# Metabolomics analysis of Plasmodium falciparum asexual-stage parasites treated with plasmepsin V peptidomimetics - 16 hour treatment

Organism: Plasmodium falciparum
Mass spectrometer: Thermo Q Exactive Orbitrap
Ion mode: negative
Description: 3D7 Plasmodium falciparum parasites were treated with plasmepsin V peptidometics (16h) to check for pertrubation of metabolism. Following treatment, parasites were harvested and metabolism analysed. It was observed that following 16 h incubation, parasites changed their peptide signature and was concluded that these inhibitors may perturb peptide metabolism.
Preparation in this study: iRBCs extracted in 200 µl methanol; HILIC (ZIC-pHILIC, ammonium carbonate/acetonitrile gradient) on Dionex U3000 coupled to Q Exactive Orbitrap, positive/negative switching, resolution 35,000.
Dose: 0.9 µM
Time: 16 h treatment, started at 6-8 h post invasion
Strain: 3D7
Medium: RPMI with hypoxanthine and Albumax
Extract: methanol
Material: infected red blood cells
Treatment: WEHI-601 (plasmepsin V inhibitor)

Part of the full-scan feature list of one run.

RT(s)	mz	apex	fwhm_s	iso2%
1039	487.306	5.8e5	80	32
1042	96.970	7.4e5	4	-
1043	338.067	1.2e6	13	4
1047	305.069	9.4e5	15	-
1048	611.146	6.1e6	13	13
1048	649.101	9.2e5	13	21
1051	96.970	7.4e5	9	-
1056	184.986	5.6e5	22	-
1059	96.970	7.6e5	11	-
1066	172.917	3.7e5	88	-
1075	96.970	6.7e5	6	-
1080	96.970	6.9e5	7	-
1086	96.970	6.7e5	10	-
1097	96.970	6.3e5	24	-
1108	149.009	3.8e5	83	-
1111	96.960	1.6e6	12	-
1112	290.968	4.0e5	15	3
1115	88.988	4.2e5	15	-
1116	354.062	4.2e6	13	4
1116	549.296	1.8e6	25	8
1118	96.960	2.6e6	4	-
1119	194.937	5.0e5	25	-
1122	194.928	4.8e6	13	-
1122	96.960	2.8e6	10	-
1122	196.924	4.3e5	12	-
1124	216.909	7.1e5	18	-
1124	232.884	4.7e5	26	-
1126	152.918	4.6e5	45	-
1127	88.988	4.5e5	25	-
1133	96.970	4.6e5	12	-
1143	96.970	4.5e5	17	-
1163	96.970	4.2e5	8	-
1184	514.328	5.0e5	121	-
1210	152.927	3.9e5	189	-
1235	90.971	4.6e5	57	-
1240	90.971	5.1e5	7	-
1245	90.972	4.4e5	6	-
1277	90.971	5.0e5	5	-
1287	90.971	5.7e5	7	-
1295	90.971	5.3e5	7	-
1305	90.971	5.6e5	12	-
1310	90.971	5.3e5	22	-
1321	205.051	6.1e5	15	-
1322	131.083	8.2e5	12	-
1326	238.892	1.3e6	11	-
1336	90.971	5.1e5	10	-
1343	90.971	5.1e5	9	-
1359	145.098	4.4e5	17	-
1360	219.067	4.1e5	17	-
1368	90.971	5.1e5	22	-
1374	90.971	5.3e5	9	-
1385	90.971	5.0e5	5	-
1389	90.971	5.2e5	6	-
1404	90.971	5.2e5	14	-
1415	90.971	5.3e5	31	-
1442	173.105	4.2e6	24	-
1443	229.062	6.3e5	29	-
1582	164.940	4.3e5	174	-
1598	90.971	7.1e5	196	-
1601	190.919	5.6e5	177	-
1624	256.891	4.5e5	157	-
1629	156.943	8.3e5	38	-
1633	222.915	6.3e5	21	-
1635	288.887	3.6e5	12	4
1636	328.879	4.2e5	18	-
1637	394.851	4.1e5	15	-
1639	291.895	4.2e5	14	-
1640	100.986	2.1e6	7	-
1656	367.882	5.3e5	27	-
1659	277.145	7.4e5	14	-
1659	207.139	5.4e5	14	-
1664	100.986	4.3e6	58	-
1665	288.157	4.9e5	14	-
1666	166.054	1.1e6	97	-
1667	224.166	4.5e5	19	-
1668	94.981	1.0e6	29	-
1673	226.165	4.2e6	40	-
1673	235.171	3.6e5	29	-
1677	225.161	3.1e7	40	-
1678	452.332	1.1e7	38	-
1678	487.306	3.1e6	35	37
1678	325.185	2.5e6	32	-
1678	312.172	6.4e5	32	-
1678	845.465	4.0e5	28	-
1678	261.138	4.0e5	19	32
1679	339.200	1.3e6	33	-
1679	227.167	3.8e5	39	-
1680	783.464	5.1e5	31	-
1681	451.329	3.9e7	38	-
1681	473.311	3.2e6	37	7
1681	311.169	3.2e6	31	-
1681	515.330	3.0e6	43	2
1681	761.482	1.9e6	33	-
1681	535.311	1.5e6	34	-
1681	495.292	7.3e5	37	-
1681	557.294	5.4e5	37	-
1684	213.186	5.5e5	30	-
1685	678.502	5.9e6	32	-
1685	741.505	1.8e6	31	-
1685	699.480	1.5e6	32	-
1685	297.153	9.3e5	31	-
1686	513.329	2.5e7	37	-
1686	739.499	1.5e7	31	-
1686	248.080	5.6e5	12	-
1686	326.188	5.5e5	32	-
1688	740.502	6.7e6	32	-
1688	679.505	1.4e6	32	-
1688	391.285	7.3e5	22	-
1688	700.484	6.8e5	33	-
1688	536.315	4.5e5	33	-
1689	677.499	1.4e7	33	-
1689	742.507	3.8e5	28	-
1689	243.197	3.5e5	24	-
1692	763.502	4.5e5	29	-
1692	116.934	3.8e5	30	-
1692	569.265	3.6e5	44	-
1694	114.936	5.7e5	37	-
1697	135.945	4.1e5	17	-
1711	213.115	6.4e5	21	-
1715	100.986	4.3e6	10	-
1725	109.004	3.8e5	70	-
1725	303.037	3.6e5	24	-
1733	258.052	5.1e5	24	-
1751	100.986	4.8e6	39	-
1756	109.004	4.1e5	26	-
